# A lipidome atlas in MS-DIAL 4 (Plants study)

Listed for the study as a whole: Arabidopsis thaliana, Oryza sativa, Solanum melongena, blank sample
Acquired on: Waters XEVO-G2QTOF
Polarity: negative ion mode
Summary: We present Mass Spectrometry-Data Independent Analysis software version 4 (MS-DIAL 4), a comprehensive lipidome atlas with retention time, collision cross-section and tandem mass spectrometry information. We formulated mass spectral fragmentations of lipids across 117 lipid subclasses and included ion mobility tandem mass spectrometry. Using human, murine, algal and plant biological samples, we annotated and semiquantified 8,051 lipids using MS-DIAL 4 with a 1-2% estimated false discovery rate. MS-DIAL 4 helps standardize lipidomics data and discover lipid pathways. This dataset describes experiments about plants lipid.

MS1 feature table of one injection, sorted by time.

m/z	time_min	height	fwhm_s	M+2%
229.918	0.17	2.4e2	1	-
320.710	0.17	3.3e2	3	-
305.935	0.17	2.7e2	3	-
341.046	0.18	4.2e2	2	-
160.840	0.18	3.9e2	3	-
317.830	0.18	3.0e2	2	-
349.941	0.18	2.9e2	4	-
161.851	0.18	2.4e2	3	-
210.950	0.18	5.7e2	3	-
205.841	0.18	3.8e2	9	-
190.929	0.18	2.5e2	5	-
189.858	0.18	3.5e2	4	-
263.889	0.18	3.4e2	8	-
123.057	0.18	2.8e2	3	-
136.048	0.19	3.9e2	2	-
229.874	0.19	4.0e2	2	-
125.872	0.20	4.7e2	4	-
299.004	0.20	3.3e2	3	-
320.718	0.20	4.1e2	3	-
127.872	0.20	4.0e2	2	-
187.860	0.20	3.1e2	2	-
180.976	0.21	2.9e2	2	-
189.864	0.21	2.7e2	3	-
160.843	0.21	3.7e2	2	-
135.902	0.21	3.4e2	2	-
142.883	0.21	2.6e2	14	-
146.965	0.22	3.7e2	1	-
134.037	0.23	3.1e2	3	-
623.161	0.24	4.2e2	4	-
593.148	0.25	6.9e2	7	-
575.143	0.25	6.2e2	5	-
455.112	0.25	3.0e2	4	-
703.202	0.26	6.8e2	8	-
385.106	0.26	6.5e2	7	-
369.090	0.26	5.8e2	5	-
111.009	0.26	5.6e2	7	-
897.252	0.26	5.4e2	9	-
575.078	0.26	3.7e2	5	-
894.261	0.26	2.6e2	6	-
819.223	0.29	6.2e2	7	-
